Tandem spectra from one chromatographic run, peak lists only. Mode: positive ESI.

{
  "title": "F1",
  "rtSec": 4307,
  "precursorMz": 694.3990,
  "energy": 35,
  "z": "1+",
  "mz": [271.0168, 473.3837, 479.1686, 483.2874, 496.9447, 501.3094, 514.2461, 531.4229, 563.4170, 569.5014, 571.2053, 648.8109, 651.2161, 677.5234],
  "rel": [22.1, 28.5, 20.5, 20.6, 27.2, 24.1, 20.7, 20.7, 33.3, 39.8, 32.8, 19.2, 25.5, 100.0]
}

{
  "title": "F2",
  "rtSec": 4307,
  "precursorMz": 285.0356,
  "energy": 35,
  "mz": [123.1135, 155.1368, 197.1507, 223.0723, 225.1580, 238.8833, 241.0688, 243.3002, 253.1121, 264.1833, 266.1799, 267.1740, 270.2343, 272.3409],
  "rel": [17.6, 12.6, 14.2, 11.8, 12.2, 16.7, 11.3, 21.6, 9.3, 100.0, 30.3, 96.5, 26.4, 31.7]
}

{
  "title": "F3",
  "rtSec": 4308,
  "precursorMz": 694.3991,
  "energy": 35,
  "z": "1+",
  "mz": [271.0035, 353.3046, 453.3336, 481.2595, 497.2137, 501.4781, 514.5869, 633.6467, 635.0302, 644.9838, 658.1984, 659.3788, 676.4480, 677.1082],
  "rel": [15.9, 38.1, 26.4, 17.6, 78.3, 13.7, 20.3, 12.6, 15.5, 12.1, 21.0, 100.0, 78.6, 18.5]
}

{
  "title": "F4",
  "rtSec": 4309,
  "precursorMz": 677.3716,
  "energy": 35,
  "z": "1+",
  "mz": [271.0590, 378.0024, 394.4159, 397.1589, 424.4125, 518.9842, 551.3218, 557.2747, 616.8525, 617.5668, 633.2010, 645.0723, 654.4020, 659.3535],
  "rel": [20.3, 29.8, 21.6, 18.1, 18.7, 26.1, 29.2, 21.1, 18.0, 35.0, 36.2, 23.9, 26.9, 100.0]
}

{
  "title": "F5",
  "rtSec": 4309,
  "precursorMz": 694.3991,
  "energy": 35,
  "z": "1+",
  "mz": [306.2018, 337.3092, 377.0094, 423.4662, 498.2405, 501.1915, 571.2121, 586.2952, 595.6626, 597.5748, 631.9803, 660.3864, 663.4526, 677.4451],
  "rel": [30.5, 20.4, 25.2, 20.8, 41.6, 24.2, 20.9, 45.2, 19.9, 24.0, 22.2, 23.5, 32.0, 100.0]
}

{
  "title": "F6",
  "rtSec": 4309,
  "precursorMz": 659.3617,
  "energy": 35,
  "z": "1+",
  "mz": [261.1764, 335.2710, 345.2841, 351.4081, 369.2590, 377.3560, 387.3376, 405.1946, 419.2825, 443.2929, 461.2648, 479.2534, 497.1942, 641.3024],
  "rel": [17.6, 76.1, 18.2, 29.6, 36.6, 48.8, 27.8, 18.0, 25.2, 90.4, 56.9, 100.0, 45.6, 17.7]
}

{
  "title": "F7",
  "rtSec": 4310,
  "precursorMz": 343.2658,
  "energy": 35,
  "mz": [236.0817, 307.2439, 314.3721, 315.3940, 325.2927],
  "rel": [13.0, 5.3, 10.3, 4.3, 100.0]
}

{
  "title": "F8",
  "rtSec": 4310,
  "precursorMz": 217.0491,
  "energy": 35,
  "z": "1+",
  "mz": [173.0272, 201.9735],
  "rel": [12.1, 100.0]
}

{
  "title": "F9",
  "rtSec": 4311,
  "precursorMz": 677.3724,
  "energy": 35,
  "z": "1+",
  "mz": [231.9536, 313.3013, 427.2050, 461.8117, 468.8379, 552.5073, 560.5283, 572.9307, 613.2963, 622.7555, 641.6713, 644.7806, 648.2912, 659.3213],
  "rel": [13.3, 15.7, 19.7, 12.3, 14.0, 11.0, 19.7, 25.1, 11.8, 25.8, 13.3, 21.7, 12.7, 100.0]
}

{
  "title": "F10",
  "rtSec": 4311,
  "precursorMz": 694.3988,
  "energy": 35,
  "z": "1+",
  "mz": [271.2809, 315.1863, 354.3563, 416.0182, 498.5012, 515.6202, 533.5387, 537.4379, 581.2615, 591.1292, 619.2946, 621.8039, 660.4235, 677.2560],
  "rel": [43.1, 40.6, 30.5, 33.3, 32.6, 48.5, 38.3, 30.2, 31.7, 28.6, 47.0, 31.1, 46.2, 100.0]
}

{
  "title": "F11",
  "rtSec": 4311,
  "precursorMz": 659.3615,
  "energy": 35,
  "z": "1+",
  "mz": [303.3418, 333.3075, 335.2314, 345.2028, 351.2849, 369.2323, 377.3767, 387.3280, 425.3608, 443.3491, 461.3375, 479.2232, 497.2299, 641.2755],
  "rel": [13.5, 14.8, 59.8, 17.8, 42.1, 45.5, 35.6, 19.0, 14.0, 100.0, 69.1, 92.6, 35.3, 25.9]
}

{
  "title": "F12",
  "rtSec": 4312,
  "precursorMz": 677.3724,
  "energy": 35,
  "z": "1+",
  "mz": [207.1055, 434.9838, 471.0068, 495.8677, 500.0409, 510.2949, 537.2034, 550.3170, 564.6595, 618.3246, 643.2562, 654.6828, 659.7985, 661.8964],
  "rel": [41.3, 25.9, 31.0, 54.5, 80.4, 28.4, 35.0, 46.2, 100.0, 34.6, 44.8, 49.3, 48.8, 68.5]
}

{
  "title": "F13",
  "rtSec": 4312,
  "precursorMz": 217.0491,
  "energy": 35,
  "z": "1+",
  "mz": [173.0200, 202.0231],
  "rel": [11.7, 100.0]
}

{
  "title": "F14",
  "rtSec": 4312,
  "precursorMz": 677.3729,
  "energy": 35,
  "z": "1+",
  "mz": [253.1062, 424.7797, 463.3206, 468.3260, 500.3770, 502.1874, 506.5759, 582.3691, 593.0397, 616.5315, 618.2281, 634.6429, 660.1760, 661.0502],
  "rel": [22.6, 35.6, 23.9, 32.8, 24.9, 40.5, 81.2, 22.5, 33.2, 48.7, 38.0, 27.4, 100.0, 94.8]
}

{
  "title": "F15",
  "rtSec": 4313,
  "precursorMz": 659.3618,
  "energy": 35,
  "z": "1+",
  "mz": [261.2889, 335.3060, 351.1593, 353.3627, 369.3331, 377.2968, 387.2485, 405.1682, 419.3026, 425.2473, 443.3233, 461.4456, 479.1896, 497.2958],
  "rel": [18.5, 72.5, 36.6, 14.2, 50.0, 29.0, 28.4, 19.6, 28.1, 19.1, 90.6, 82.5, 100.0, 28.9]
}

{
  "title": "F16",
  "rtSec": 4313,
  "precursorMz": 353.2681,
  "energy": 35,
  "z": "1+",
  "mz": [149.0250, 163.0505, 243.1505, 245.1291, 261.2245, 279.2336, 317.2515, 335.2730],
  "rel": [4.6, 5.1, 31.9, 5.4, 100.0, 10.0, 7.1, 37.9]
}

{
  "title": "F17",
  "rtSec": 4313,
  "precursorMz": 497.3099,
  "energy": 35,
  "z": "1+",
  "mz": [173.0339, 243.2589, 261.2770, 317.3671, 327.3817, 333.1822, 335.3584, 351.2397, 369.2413, 387.2740, 405.2904, 443.2886, 461.4223, 479.1988],
  "rel": [10.5, 14.6, 22.8, 11.4, 8.5, 13.1, 100.0, 18.2, 19.3, 8.4, 13.0, 33.8, 36.7, 58.2]
}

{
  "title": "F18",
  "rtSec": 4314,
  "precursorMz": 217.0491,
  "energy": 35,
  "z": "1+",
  "mz": [173.0619, 201.9831],
  "rel": [14.7, 100.0]
}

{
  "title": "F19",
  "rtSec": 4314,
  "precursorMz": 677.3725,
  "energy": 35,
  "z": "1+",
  "mz": [243.1639, 338.9980, 345.9449, 463.2017, 500.3450, 518.2386, 558.2607, 575.1931, 619.6562, 622.4165, 632.2194, 642.1463, 645.9565, 660.1537],
  "rel": [28.0, 69.2, 69.2, 100.0, 43.4, 44.3, 60.6, 62.8, 34.5, 48.7, 71.2, 75.7, 30.1, 66.9]
}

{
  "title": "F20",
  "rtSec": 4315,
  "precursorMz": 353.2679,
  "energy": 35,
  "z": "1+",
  "mz": [137.0427, 149.0484, 158.9999, 160.9789, 173.1697, 177.1510, 187.1455, 243.2113, 245.0839, 253.2918, 263.2758, 279.1622, 317.3224, 335.3284],
  "rel": [7.2, 9.0, 5.7, 6.6, 7.8, 9.6, 7.1, 76.3, 7.4, 9.2, 7.9, 24.6, 13.3, 100.0]
}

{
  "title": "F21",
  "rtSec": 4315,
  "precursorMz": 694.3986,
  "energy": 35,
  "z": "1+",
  "mz": [277.2213, 313.3032, 358.3242, 359.0147, 405.3295, 489.5149, 498.9254, 534.5950, 537.3395, 615.2386, 615.9931, 663.7964, 670.3609, 678.3046],
  "rel": [6.1, 9.5, 100.0, 16.0, 5.1, 9.3, 5.0, 28.2, 5.1, 80.3, 43.7, 5.2, 5.7, 8.2]
}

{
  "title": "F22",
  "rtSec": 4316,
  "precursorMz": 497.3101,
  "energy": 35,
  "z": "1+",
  "mz": [243.2560, 261.1800, 303.2299, 315.3012, 317.2695, 327.3660, 333.2042, 335.3427, 351.2612, 369.4046, 405.3378, 443.4160, 461.2669, 479.3148],
  "rel": [14.3, 19.5, 11.0, 10.4, 9.2, 8.9, 11.2, 100.0, 28.6, 18.6, 12.0, 40.6, 26.8, 47.4]
}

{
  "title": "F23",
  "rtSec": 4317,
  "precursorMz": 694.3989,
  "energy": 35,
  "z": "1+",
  "mz": [358.2215, 358.8366, 534.3707, 615.3793, 615.9848, 622.8559, 663.9578, 678.7708],
  "rel": [100.0, 23.8, 13.9, 94.3, 17.5, 5.2, 4.3, 6.5]
}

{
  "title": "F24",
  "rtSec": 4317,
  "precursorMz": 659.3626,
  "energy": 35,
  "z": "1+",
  "mz": [310.3615, 335.2825, 336.2635, 352.3236, 370.3024, 378.3940, 405.7740, 443.3301, 444.4482, 462.3506, 479.3802, 480.3332, 498.3409, 642.3618],
  "rel": [20.6, 32.4, 44.3, 31.1, 33.3, 31.6, 16.6, 33.0, 71.5, 56.7, 23.4, 100.0, 17.8, 15.5]
}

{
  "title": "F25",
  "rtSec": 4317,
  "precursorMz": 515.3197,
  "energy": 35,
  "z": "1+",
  "mz": [267.0332, 327.2871, 337.0508, 353.0186, 358.4392, 365.2838, 405.3930, 427.1497, 469.0390, 479.3945, 482.3773, 487.6587, 497.3676, 500.0258],
  "rel": [22.2, 37.9, 19.7, 38.1, 15.7, 27.7, 25.2, 17.2, 18.8, 31.2, 27.4, 21.2, 100.0, 21.2]
}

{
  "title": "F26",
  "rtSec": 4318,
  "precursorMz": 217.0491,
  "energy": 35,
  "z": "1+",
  "mz": [172.9869, 174.0246, 201.9559, 202.9537],
  "rel": [10.8, 14.0, 81.5, 100.0]
}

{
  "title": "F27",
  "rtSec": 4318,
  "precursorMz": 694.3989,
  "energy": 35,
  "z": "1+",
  "mz": [358.1788, 358.8516, 534.4360, 615.2465, 615.8613, 677.5787, 678.4881],
  "rel": [100.0, 14.5, 16.2, 55.6, 36.0, 5.3, 9.4]
}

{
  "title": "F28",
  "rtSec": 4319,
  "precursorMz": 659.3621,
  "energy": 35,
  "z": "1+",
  "mz": [334.3070, 335.2595, 336.3235, 352.3090, 370.4365, 378.3963, 420.1333, 443.4317, 444.4230, 461.5375, 462.3268, 479.3118, 480.4380, 497.8272],
  "rel": [18.3, 43.6, 51.2, 19.5, 34.2, 20.1, 18.1, 17.8, 100.0, 27.9, 94.1, 23.8, 66.8, 27.4]
}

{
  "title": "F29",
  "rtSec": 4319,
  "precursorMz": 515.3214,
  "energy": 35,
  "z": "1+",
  "mz": [320.9183, 329.3904, 353.3832, 357.1401, 385.0258, 389.1793, 411.2047, 427.2074, 433.3272, 441.3297, 456.4996, 469.3115, 497.3481, 502.1346],
  "rel": [19.0, 12.0, 16.0, 17.2, 19.7, 13.7, 12.5, 15.1, 16.6, 29.4, 14.3, 16.8, 100.0, 11.9]
}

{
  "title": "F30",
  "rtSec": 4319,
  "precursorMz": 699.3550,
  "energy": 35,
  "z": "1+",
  "mz": [365.2462, 537.4006, 538.3889],
  "rel": [7.6, 100.0, 12.4]
}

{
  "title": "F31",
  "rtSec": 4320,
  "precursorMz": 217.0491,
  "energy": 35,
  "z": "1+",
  "mz": [172.9586, 174.0064, 201.9896, 202.9778],
  "rel": [12.9, 14.0, 98.8, 100.0]
}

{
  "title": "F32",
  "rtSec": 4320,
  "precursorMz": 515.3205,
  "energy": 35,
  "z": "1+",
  "mz": [197.1213, 279.8463, 309.3383, 353.1157, 365.3752, 369.1467, 406.4482, 419.2953, 439.3369, 441.1832, 455.3887, 479.2068, 497.3046, 498.2244],
  "rel": [16.3, 7.8, 8.0, 10.7, 8.3, 18.4, 10.2, 11.0, 8.4, 8.3, 7.8, 9.3, 100.0, 11.1]
}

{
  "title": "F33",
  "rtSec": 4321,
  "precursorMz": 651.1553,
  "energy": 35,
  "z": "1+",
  "mz": [271.0451, 433.0999, 519.0283, 564.9844],
  "rel": [100.0, 4.2, 64.7, 5.0]
}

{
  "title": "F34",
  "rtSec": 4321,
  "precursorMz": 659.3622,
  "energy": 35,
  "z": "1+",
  "mz": [335.3187, 336.3071, 352.3956, 370.2178, 378.4106, 388.4464, 426.3363, 444.2860, 461.3567, 462.4408, 479.2242, 480.3174, 498.3327, 642.5905],
  "rel": [24.5, 53.1, 27.9, 35.1, 21.9, 22.0, 17.6, 68.3, 21.2, 57.8, 22.4, 100.0, 35.4, 25.7]
}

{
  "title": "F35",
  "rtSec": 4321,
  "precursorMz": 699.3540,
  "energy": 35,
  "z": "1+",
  "mz": [365.2034, 537.3740, 538.4070],
  "rel": [7.5, 100.0, 13.2]
}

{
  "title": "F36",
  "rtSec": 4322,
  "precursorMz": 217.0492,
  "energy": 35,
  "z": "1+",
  "mz": [172.9534, 173.9866, 202.0005, 202.9711],
  "rel": [12.3, 7.6, 100.0, 53.8]
}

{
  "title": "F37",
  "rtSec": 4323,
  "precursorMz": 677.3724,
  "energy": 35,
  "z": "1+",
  "mz": [251.2756, 271.1880, 283.0038, 307.3513, 439.3293, 525.2975, 561.4174, 579.2982, 593.3547, 619.1657, 634.7122, 643.3045, 660.0713, 661.2862],
  "rel": [16.8, 65.1, 25.4, 13.6, 13.5, 22.7, 13.5, 50.7, 22.1, 12.9, 36.1, 12.4, 15.7, 100.0]
}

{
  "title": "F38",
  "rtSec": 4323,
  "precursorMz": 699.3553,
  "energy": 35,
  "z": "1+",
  "mz": [365.2072, 537.3407, 538.3370],
  "rel": [8.0, 100.0, 14.9]
}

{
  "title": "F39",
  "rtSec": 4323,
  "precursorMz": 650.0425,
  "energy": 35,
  "mz": [270.9932, 275.1721, 311.2736, 345.0184, 395.0161, 408.5007, 415.4503, 464.2566, 520.5349, 589.4904, 590.4771, 605.6536, 631.4067, 632.6081],
  "rel": [20.6, 22.6, 23.2, 35.7, 21.3, 21.5, 20.5, 22.1, 22.5, 39.6, 31.6, 24.5, 100.0, 91.7]
}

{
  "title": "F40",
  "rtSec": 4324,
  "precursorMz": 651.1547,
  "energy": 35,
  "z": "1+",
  "mz": [271.0271, 433.0699, 519.1370, 565.0278],
  "rel": [100.0, 5.1, 62.5, 5.9]
}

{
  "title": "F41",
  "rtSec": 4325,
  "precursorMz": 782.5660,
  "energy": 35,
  "mz": [325.0435, 344.1535, 402.3995, 403.2552, 445.0319, 520.1954, 564.9163, 576.3027, 578.0922, 650.0337, 651.4105, 692.2517, 723.2621, 764.4480],
  "rel": [13.8, 12.5, 16.6, 100.0, 15.6, 18.0, 17.4, 12.1, 13.4, 18.7, 21.4, 15.3, 21.7, 31.2]
}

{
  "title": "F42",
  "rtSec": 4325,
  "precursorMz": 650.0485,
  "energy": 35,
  "mz": [271.1507, 343.2884, 361.2569, 379.0902, 465.3030, 533.3781, 537.1998, 587.2162, 594.3476, 605.3080, 613.0321, 614.5082, 631.5615, 633.0577],
  "rel": [67.0, 35.3, 25.0, 37.0, 25.0, 77.2, 24.4, 25.6, 20.1, 26.1, 24.3, 27.9, 100.0, 26.2]
}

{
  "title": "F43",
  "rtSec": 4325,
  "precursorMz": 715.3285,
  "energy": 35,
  "mz": [330.7338, 355.3121, 395.3477, 462.3636, 543.7763, 585.3368, 611.2927, 613.3596, 624.3984, 625.7120, 645.7557, 651.2180, 667.9984, 697.3327],
  "rel": [21.7, 15.3, 29.4, 16.8, 14.2, 24.1, 27.5, 16.2, 18.7, 22.6, 20.7, 29.0, 14.3, 100.0]
}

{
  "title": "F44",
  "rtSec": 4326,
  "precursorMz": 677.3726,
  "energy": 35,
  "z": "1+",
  "mz": [254.9155, 271.2543, 326.8754, 361.0464, 371.1210, 387.4306, 429.2354, 505.3888, 507.9830, 549.3447, 569.2219, 589.3140, 661.1539, 661.8964],
  "rel": [19.4, 64.8, 22.2, 20.5, 41.4, 34.6, 38.3, 29.0, 45.0, 50.3, 21.0, 23.4, 100.0, 25.6]
}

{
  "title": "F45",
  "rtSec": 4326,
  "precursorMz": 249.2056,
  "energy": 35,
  "mz": [100.9776, 114.9394, 117.0231, 132.9779, 159.0123, 172.9426, 174.9155, 193.1171, 221.1398, 230.9813, 234.0376],
  "rel": [12.6, 35.9, 32.2, 5.4, 6.4, 100.0, 22.5, 4.9, 5.8, 29.1, 23.5]
}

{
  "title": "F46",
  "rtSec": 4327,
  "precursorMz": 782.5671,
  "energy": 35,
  "mz": [349.7374, 403.2690, 419.1520, 497.3604, 502.6007, 520.4774, 534.8870, 588.3668, 649.7592, 651.2421, 692.0791, 750.9893, 754.8996, 764.5562],
  "rel": [8.9, 100.0, 10.2, 14.8, 38.0, 7.2, 9.2, 14.5, 7.2, 26.3, 10.4, 7.6, 9.7, 25.6]
}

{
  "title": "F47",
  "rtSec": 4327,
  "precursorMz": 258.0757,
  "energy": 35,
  "mz": [94.0762, 120.9804, 131.1182, 157.1899, 166.1098, 175.1439, 179.0552, 180.1191, 210.9696, 215.0089, 222.2278, 230.2197, 240.2072, 241.2139],
  "rel": [8.9, 6.4, 8.4, 7.0, 5.7, 7.9, 6.8, 7.1, 7.4, 9.7, 6.1, 25.0, 100.0, 16.2]
}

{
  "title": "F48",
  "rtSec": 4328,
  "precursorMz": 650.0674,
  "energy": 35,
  "mz": [271.2217, 297.2965, 361.6776, 371.1649, 391.3340, 491.2032, 535.5858, 542.6292, 575.3937, 603.8561, 617.5287, 631.2552, 632.2356, 633.2337],
  "rel": [40.0, 28.1, 28.2, 24.8, 25.5, 30.4, 24.3, 32.3, 41.7, 33.4, 26.5, 100.0, 24.8, 34.8]
}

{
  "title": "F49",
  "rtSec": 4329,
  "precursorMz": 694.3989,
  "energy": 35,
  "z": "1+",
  "mz": [243.2917, 272.1804, 335.2392, 353.1398, 453.2656, 481.3337, 482.3932, 497.2014, 514.3721, 636.2726, 659.2294, 675.4402, 676.2838, 676.9257],
  "rel": [14.2, 13.2, 24.4, 64.9, 33.6, 32.8, 13.6, 100.0, 16.0, 14.9, 62.9, 22.5, 44.2, 27.3]
}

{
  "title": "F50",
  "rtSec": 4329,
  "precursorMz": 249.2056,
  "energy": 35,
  "mz": [100.8815, 114.9326, 116.9475, 132.9388, 159.0701, 172.9508, 175.0530, 203.0632, 221.0481, 231.0571, 234.0463],
  "rel": [13.4, 42.0, 32.0, 7.0, 7.0, 100.0, 17.0, 4.8, 5.4, 28.4, 17.8]
}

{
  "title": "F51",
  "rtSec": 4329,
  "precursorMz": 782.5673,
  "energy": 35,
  "mz": [370.4582, 401.0217, 401.9651, 403.2921, 502.3968, 568.4641, 599.5940, 620.3503, 651.2474, 666.7510, 670.6536, 697.0785, 764.0006, 765.3586],
  "rel": [4.5, 5.5, 7.0, 100.0, 7.4, 5.6, 7.0, 7.2, 18.2, 5.6, 10.4, 13.6, 12.0, 6.8]
}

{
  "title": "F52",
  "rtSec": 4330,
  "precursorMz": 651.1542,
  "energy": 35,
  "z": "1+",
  "mz": [271.0482, 272.1838, 404.1754, 434.1207, 519.3027, 520.0812, 566.1192],
  "rel": [86.6, 100.0, 4.6, 8.9, 27.9, 92.6, 7.3]
}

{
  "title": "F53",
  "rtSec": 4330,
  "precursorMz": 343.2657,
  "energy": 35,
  "mz": [314.3467, 325.1725],
  "rel": [10.0, 100.0]
}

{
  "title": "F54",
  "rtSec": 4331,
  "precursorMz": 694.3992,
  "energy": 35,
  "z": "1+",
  "mz": [335.3268, 353.2292, 416.2716, 453.2405, 481.2293, 482.4230, 497.2200, 513.9290, 520.2510, 559.9222, 562.4073, 659.1852, 675.4404, 676.4544],
  "rel": [22.3, 63.8, 20.9, 34.9, 47.2, 15.9, 51.2, 13.6, 16.8, 13.6, 19.4, 100.0, 29.0, 57.2]
}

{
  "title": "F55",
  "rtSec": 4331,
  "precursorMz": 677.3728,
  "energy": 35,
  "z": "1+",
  "mz": [269.3151, 343.4026, 379.2561, 465.8853, 493.6614, 511.4351, 515.3749, 517.3179, 589.2039, 631.0105, 632.8335, 645.0919, 658.8875, 659.5550],
  "rel": [50.7, 43.3, 36.0, 36.2, 35.9, 40.4, 54.4, 33.8, 67.4, 36.2, 47.8, 37.9, 100.0, 85.4]
}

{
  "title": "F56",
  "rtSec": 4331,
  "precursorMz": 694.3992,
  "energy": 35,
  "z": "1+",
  "mz": [351.4327, 467.4163, 475.1705, 479.2690, 563.1522, 575.8218, 577.2573, 597.5121, 607.4495, 623.1008, 635.3804, 637.0146, 663.6384, 677.5351],
  "rel": [60.1, 59.2, 38.8, 60.4, 63.9, 56.4, 45.4, 63.6, 57.1, 78.3, 100.0, 47.9, 63.8, 88.4]
}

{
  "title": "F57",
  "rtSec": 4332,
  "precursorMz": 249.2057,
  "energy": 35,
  "mz": [100.9262, 114.9985, 116.9631, 132.9157, 158.9336, 172.9787, 174.8877, 203.2226, 231.0566, 234.0992],
  "rel": [10.0, 29.4, 25.0, 6.4, 4.3, 100.0, 26.3, 5.0, 24.2, 11.2]
}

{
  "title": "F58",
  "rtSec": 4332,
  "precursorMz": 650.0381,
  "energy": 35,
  "mz": [271.8710, 320.1231, 341.9881, 396.2336, 495.0579, 517.2927, 519.9028, 605.4885, 607.1896, 614.2626, 617.0850, 631.1750, 632.0197, 632.6896],
  "rel": [34.4, 21.5, 17.3, 20.1, 21.7, 22.7, 21.5, 17.4, 26.8, 17.7, 43.9, 100.0, 17.6, 22.7]
}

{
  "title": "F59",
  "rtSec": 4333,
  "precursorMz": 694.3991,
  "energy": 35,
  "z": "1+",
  "mz": [353.0455, 453.3304, 454.3659, 481.5167, 497.3251, 514.9022, 547.0478, 568.5660, 645.6483, 647.7469, 658.2178, 658.9856, 659.6520, 676.5552],
  "rel": [20.7, 56.5, 40.2, 68.0, 100.0, 23.5, 15.9, 19.1, 14.9, 22.2, 24.7, 17.5, 16.8, 67.2]
}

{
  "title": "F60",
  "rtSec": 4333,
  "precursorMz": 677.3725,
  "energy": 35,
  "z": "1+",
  "mz": [252.8714, 317.3240, 359.0617, 419.4019, 446.9880, 451.3068, 487.1414, 533.5563, 580.9050, 593.5380, 614.1291, 633.3346, 643.3331, 659.2258],
  "rel": [23.4, 27.4, 24.7, 40.3, 62.8, 25.1, 36.5, 26.8, 27.4, 22.6, 51.0, 100.0, 58.8, 61.4]
}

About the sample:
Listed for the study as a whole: Petroselinum crispum, blank sample
MS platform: LTQ-FT (Thermo Fisher Scientific)
This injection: treatment: greenhouse grown, 15N labeled; organism: Petroselinum crispum; tissue: shoot; cultivar: Paramount
Data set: LC-MS analysis of parsley
Repository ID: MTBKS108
